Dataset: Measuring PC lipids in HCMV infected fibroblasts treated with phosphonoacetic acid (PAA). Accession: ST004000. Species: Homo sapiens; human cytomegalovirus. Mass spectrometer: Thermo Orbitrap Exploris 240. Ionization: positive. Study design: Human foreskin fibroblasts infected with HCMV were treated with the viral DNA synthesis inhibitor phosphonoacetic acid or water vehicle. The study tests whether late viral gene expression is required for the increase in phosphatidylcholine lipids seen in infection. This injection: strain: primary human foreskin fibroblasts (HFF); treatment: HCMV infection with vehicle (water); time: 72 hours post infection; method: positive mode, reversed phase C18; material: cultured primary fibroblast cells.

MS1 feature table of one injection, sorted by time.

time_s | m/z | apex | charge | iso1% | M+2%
685 | 310.9126 | 6.8e4 | - | - | -
685 | 283.2630 | 1.2e5 | - | - | -
685 | 928.8318 | 9.3e4 | - | - | -
685 | 705.4207 | 6.4e4 | - | - | -
686 | 904.8325 | 5.6e5 | 1 | 61 | -
686 | 845.7418 | 1.7e5 | - | - | -
686 | 544.1373 | 7.9e4 | - | - | -
686 | 443.2196 | 6.5e4 | - | - | -
686 | 561.4341 | 6.1e4 | - | - | -
687 | 890.8168 | 3.4e5 | 1 | 68 | -
687 | 876.8012 | 3.3e5 | 1 | 56 | -
687 | 894.7547 | 2.2e5 | 1 | 58 | -
687 | 782.7234 | 1.4e5 | - | - | -
687 | 844.7389 | 1.4e5 | - | - | -
687 | 258.2701 | 8.2e4 | - | - | -
688 | 862.7857 | 4.2e5 | 1 | 67 | -
688 | 825.6939 | 1.9e5 | 1 | 56 | -
688 | 978.8481 | 1.2e5 | - | - | -
688 | 379.9164 | 1.1e5 | - | - | -
688 | 520.4357 | 9.2e4 | - | - | -
688 | 824.7705 | 8.6e4 | - | - | -
688 | 680.7026 | 6.9e4 | - | - | -
688 | 929.8366 | 6.6e4 | - | - | -
689 | 788.6154 | 7.1e4 | - | - | -
690 | 688.6027 | 4.4e5 | 1 | 42 | -
690 | 685.4356 | 8.7e4 | - | - | -
690 | 778.5537 | 8.4e4 | - | - | -
690 | 610.6242 | 7.9e4 | - | - | -
691 | 772.6964 | 1.8e5 | - | - | -
691 | 730.6496 | 1.5e5 | 1 | 54 | -
691 | 954.8477 | 1.2e5 | 1 | 87 | -
691 | 744.6653 | 8.2e4 | - | - | -
691 | 863.6500 | 7.7e4 | - | - | -
692 | 1498.4100 | 1.9e5 | - | - | -
692 | 467.4932 | 9.6e4 | - | - | -
692 | 700.2534 | 8.2e4 | - | - | -
692 | 926.8170 | 7.8e4 | - | - | -
693 | 808.7390 | 3.4e5 | 1 | 49 | -
693 | 888.8015 | 3.0e5 | - | - | -
693 | 1499.4098 | 2.9e5 | 1 | 117 | 108
693 | 710.5906 | 1.7e5 | - | - | -
693 | 912.8016 | 1.2e5 | 1 | 83 | -
693 | 893.8357 | 1.1e5 | - | - | -
693 | 510.0518 | 1.1e5 | - | - | -
693 | 439.4620 | 9.9e4 | - | - | -
693 | 940.8306 | 9.7e4 | 1 | 71 | -
693 | 558.4513 | 6.9e4 | - | - | -
694 | 930.8479 | 3.4e5 | 1 | 66 | -
694 | 870.7539 | 2.6e5 | 1 | 54 | -
694 | 903.8204 | 1.3e5 | - | - | -
694 | 851.7891 | 9.0e4 | - | - | -
694 | 306.2903 | 7.8e4 | - | - | -
694 | 492.8832 | 7.7e4 | - | - | -
695 | 846.7544 | 7.2e5 | 1 | 56 | -
695 | 917.8360 | 1.7e5 | - | - | -
695 | 920.7704 | 1.7e5 | 1 | 68 | -
695 | 577.4209 | 1.0e5 | - | - | -
695 | 517.4464 | 9.6e4 | - | - | -
695 | 560.8710 | 7.9e4 | - | - | -
696 | 643.5422 | 4.7e5 | 1 | 42 | -
696 | 722.6811 | 4.2e5 | 1 | 62 | -
696 | 680.6339 | 3.5e5 | 1 | 58 | -
696 | 889.8050 | 2.5e5 | - | - | -
696 | 638.5873 | 2.3e5 | 1 | 52 | -
696 | 694.6497 | 2.3e5 | - | - | -
696 | 708.6649 | 2.0e5 | 1 | 69 | -
696 | 851.7100 | 1.1e5 | 1 | 59 | -
696 | 659.5159 | 9.9e4 | - | - | -
696 | 836.2374 | 8.1e4 | - | - | -
696 | 762.2179 | 7.3e4 | - | - | -
696 | 468.3892 | 6.6e4 | - | - | -
697 | 966.8477 | 8.9e4 | - | - | -
697 | 221.1172 | 6.2e4 | - | - | -
698 | 372.3190 | 1.1e5 | - | - | -
698 | 213.2042 | 7.5e4 | - | - | -
698 | 634.8763 | 7.3e4 | - | - | -
699 | 734.6810 | 8.4e4 | - | - | -
699 | 313.1433 | 6.4e4 | - | - | -
700 | 906.2590 | 9.9e4 | - | - | -
700 | 952.8328 | 7.1e4 | 1 | 92 | -
701 | 852.8011 | 4.1e5 | 1 | 59 | 31
701 | 834.7542 | 4.0e5 | 1 | 44 | -
701 | 664.6024 | 2.9e5 | 1 | 52 | -
701 | 706.6496 | 1.8e5 | 1 | 48 | -
701 | 438.3786 | 6.6e4 | - | - | -
701 | 205.0859 | 6.2e4 | - | - | -
702 | 880.8323 | 8.5e5 | 1 | 65 | 15
702 | 838.7856 | 8.4e5 | 1 | 48 | -
702 | 866.8128 | 5.1e5 | 1 | 74 | -
702 | 801.6939 | 2.8e5 | - | - | -
702 | 748.6964 | 1.9e5 | 1 | 29 | -
702 | 946.7854 | 1.7e5 | - | - | -
702 | 532.3993 | 1.5e5 | - | - | -
702 | 520.3995 | 1.2e5 | - | - | -
702 | 908.2578 | 7.3e4 | - | - | -
702 | 545.4391 | 7.3e4 | - | - | -
702 | 967.8501 | 7.0e4 | - | - | -
702 | 463.4260 | 6.6e4 | - | - | -
703 | 619.5422 | 7.4e5 | 1 | 51 | -
703 | 1217.0985 | 4.2e5 | - | - | -
